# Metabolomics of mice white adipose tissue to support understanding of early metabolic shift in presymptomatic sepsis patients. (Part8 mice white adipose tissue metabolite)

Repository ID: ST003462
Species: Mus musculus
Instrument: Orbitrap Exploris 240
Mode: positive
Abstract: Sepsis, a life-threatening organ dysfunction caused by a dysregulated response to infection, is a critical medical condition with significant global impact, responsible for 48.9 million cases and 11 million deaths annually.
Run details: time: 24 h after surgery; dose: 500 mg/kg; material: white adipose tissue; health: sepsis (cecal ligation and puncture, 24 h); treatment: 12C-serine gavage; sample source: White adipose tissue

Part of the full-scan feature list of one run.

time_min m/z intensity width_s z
8.67 700.428 8.4e4 5 -
8.67 520.333 8.4e4 12 -
8.67 87.086 7.6e4 5 -
8.68 437.194 1.6e5 3 -
8.68 281.138 1.6e5 5 -
8.68 233.190 9.6e4 9 -
8.68 251.164 7.4e4 10 -
8.68 109.065 7.1e4 5 -
8.68 195.101 6.5e4 5 -
8.68 518.813 6.4e4 7 -
8.68 297.279 6.4e4 10 -
8.69 332.279 4.8e5 3 -
8.69 297.242 4.8e5 4 -
8.69 279.232 4.2e5 3 -
8.69 337.235 4.0e5 3 -
8.69 315.253 3.7e5 3 -
8.69 84.081 1.1e5 29 -
8.69 543.340 8.7e4 5 -
8.69 517.778 7.0e4 12 -
8.69 127.112 7.0e4 11 -
8.69 329.269 5.8e4 3 -
8.70 382.295 4.6e5 3 -
8.70 181.159 1.9e5 5 -
8.70 163.148 1.4e5 6 -
8.70 187.133 9.5e4 12 -
8.70 287.149 8.6e4 8 -
8.70 503.822 7.1e4 12 -
8.70 125.032 6.4e4 11 -
8.71 267.268 8.0e4 11 -
8.71 564.359 6.8e4 9 -
8.71 323.916 6.8e4 15 -
8.72 485.811 1.8e5 58 -
8.72 123.092 9.0e4 26 -
8.72 341.244 8.6e4 7 -
8.72 528.768 7.6e4 3 -
8.72 98.079 7.2e4 20 -
8.72 237.221 6.8e4 7 -
8.72 197.190 6.2e4 12 -
8.72 89.085 6.0e4 5 -
8.72 148.097 5.9e4 7 -
8.74 186.185 2.5e5 4 -
8.74 221.190 1.5e5 5 -
8.74 681.996 1.3e5 8 -
8.75 682.290 5.3e5 59 -
8.75 288.253 2.3e5 4 -
8.75 698.264 2.2e5 58 -
8.75 119.086 9.7e4 5 -
8.75 163.112 7.6e4 14 -
8.75 387.214 7.5e4 11 -
8.75 199.133 7.1e4 9 -
8.76 212.201 5.1e5 4 -
8.76 219.174 4.4e5 7 -
8.76 279.204 3.4e5 3 -
8.76 332.292 1.6e5 4 -
8.76 425.775 1.3e5 7 -
8.76 134.959 8.8e4 27 -
8.77 98.984 3.9e5 3 -
8.77 177.127 3.5e5 3 -
8.77 163.075 3.1e5 4 -
8.77 211.109 2.9e5 3 -
8.77 155.047 2.1e5 3 -
8.77 193.122 1.7e5 5 -
8.77 447.346 1.5e5 52 -
8.77 553.408 1.3e5 11 -
8.78 271.227 2.2e5 3 -
8.78 344.228 1.7e5 59 -
8.79 474.354 5.1e5 5 -
8.79 174.128 2.2e5 13 -
8.80 513.245 6.5e5 4 1
8.80 613.169 5.0e5 5 -
8.80 880.052 4.7e5 3 -
8.80 530.284 3.0e5 3 -
8.80 428.333 3.0e5 3 -
8.80 426.322 3.0e5 3 -
8.80 210.668 2.7e5 3 -
8.81 107.588 6.1e5 3 -
8.81 684.386 6.0e5 3 -
8.81 394.303 5.4e5 4 -
8.81 499.265 5.1e5 3 -
8.81 839.641 5.0e5 3 -
8.81 497.273 4.9e5 4 -
8.81 503.290 4.7e5 5 -
8.81 840.644 4.6e5 3 -
8.81 427.328 4.3e5 3 -
8.81 846.610 4.2e5 3 -
8.81 509.389 4.0e5 3 -
8.81 341.277 3.6e5 3 -
8.81 91.736 3.3e5 3 -
8.81 91.961 3.0e5 3 -
8.81 93.964 2.8e5 3 -
8.81 635.151 2.8e5 5 -
8.81 498.257 2.5e5 4 -
8.81 538.274 2.3e5 3 -
8.81 432.281 2.0e5 7 -
8.82 457.358 4.8e5 4 -
8.82 646.436 4.2e5 3 2
8.82 445.365 3.6e5 5 -
8.82 565.354 1.7e5 8 -
8.83 267.172 6.4e5 3 -
8.83 603.214 2.0e5 5 -
8.84 223.169 1.2e5 12 -
8.84 238.099 1.1e5 9 -
8.86 387.214 5.8e5 3 -
8.86 380.301 3.6e5 3 -
8.86 239.070 3.3e5 3 -
8.86 310.201 2.7e5 3 -
8.86 548.452 1.0e5 14 -
8.87 248.258 4.8e5 3 -
8.87 351.099 2.1e5 3 -
8.87 344.185 1.9e5 3 -
8.87 328.215 1.5e5 3 -
8.87 277.237 1.5e5 4 -
8.87 134.959 9.0e4 14 -
8.87 520.333 8.7e4 12 -
8.87 193.159 8.6e4 5 -
8.87 246.863 8.0e4 12 -
8.88 195.102 5.2e5 4 -
8.88 265.216 4.6e5 4 -
8.88 177.091 1.9e5 3 -
8.88 318.300 1.3e5 3 -
8.88 476.306 1.0e5 12 -
8.89 269.248 5.0e5 5 1
8.89 223.096 4.0e5 3 -
8.89 332.293 3.0e5 8 -
8.89 115.039 1.8e5 5 -
8.89 565.567 8.6e4 11 -
8.89 499.314 8.5e4 5 -
8.89 99.080 7.3e4 9 -
8.89 300.290 6.7e4 9 -
8.90 683.293 1.6e5 12 -
8.90 84.044 8.4e4 11 -
8.90 144.066 7.8e4 3 -
8.90 532.710 7.4e4 3 -
8.91 251.128 3.0e5 3 -
8.91 309.119 2.8e5 3 -
8.91 445.276 1.9e5 3 -
8.91 237.185 1.2e5 14 -
8.91 226.141 1.1e5 12 -
8.91 326.146 1.1e5 9 -
8.91 327.264 1.0e5 3 -
8.91 325.200 9.5e4 9 -
8.91 195.174 9.5e4 4 -
8.91 133.065 8.6e4 3 -
8.91 291.195 8.3e4 8 -
8.91 89.964 5.9e4 5 -
8.92 378.249 3.3e5 3 -
8.92 374.327 1.8e5 3 -
8.92 185.081 9.9e4 3 -
8.92 413.266 9.0e4 12 -
8.92 221.117 8.9e4 11 -
8.92 267.231 7.3e4 3 -
8.92 119.086 6.7e4 5 -
8.93 129.055 5.9e5 4 -
8.93 167.055 5.9e5 3 -
8.93 371.101 5.2e5 3 1
8.93 298.082 4.1e5 3 -
8.93 281.173 4.1e5 3 -
8.93 203.128 3.8e5 7 -
8.93 381.297 2.9e5 12 -
8.93 143.070 2.6e5 4 -
8.93 299.079 2.5e5 3 -
8.93 149.045 2.2e5 3 -
8.93 111.044 2.1e5 4 -
8.93 226.951 1.5e5 23 -
8.93 241.216 1.2e5 12 -
8.93 70.065 8.0e4 8 -
8.93 327.159 7.3e4 3 -
8.93 315.134 6.8e4 7 -
8.94 299.062 3.0e5 3 -
8.94 411.094 1.7e5 3 -
8.94 250.178 1.4e5 12 -
8.94 115.075 1.2e5 12 -
8.94 327.078 9.1e4 9 -
8.94 236.072 8.5e4 9 -
8.96 87.077 2.1e5 21 -
8.96 654.259 1.2e5 10 -
8.96 257.247 5.9e4 5 -
8.97 330.210 1.8e5 11 -
8.97 345.185 1.1e5 3 -
8.97 128.107 1.0e5 12 -
8.97 364.834 9.3e4 12 -
8.97 294.920 7.9e4 7 -
8.97 564.359 7.9e4 10 -
8.97 537.536 6.9e4 6 -
8.98 181.050 4.1e5 4 -
8.98 317.115 3.9e5 4 -
8.98 207.174 1.9e5 18 -
8.98 361.327 1.2e5 12 -
8.98 221.154 1.1e5 9 -
8.98 256.227 1.1e5 3 -
8.98 290.926 9.9e4 7 -
8.98 121.028 9.2e4 3 -
8.98 151.112 8.8e4 7 -
8.98 217.068 8.7e4 12 -
8.99 233.211 5.7e5 4 -
8.99 359.291 3.7e5 4 -
9.00 129.055 4.1e5 4 -
9.00 217.143 2.9e5 10 -
9.00 332.331 2.7e5 4 -
9.00 251.186 1.4e5 52 -
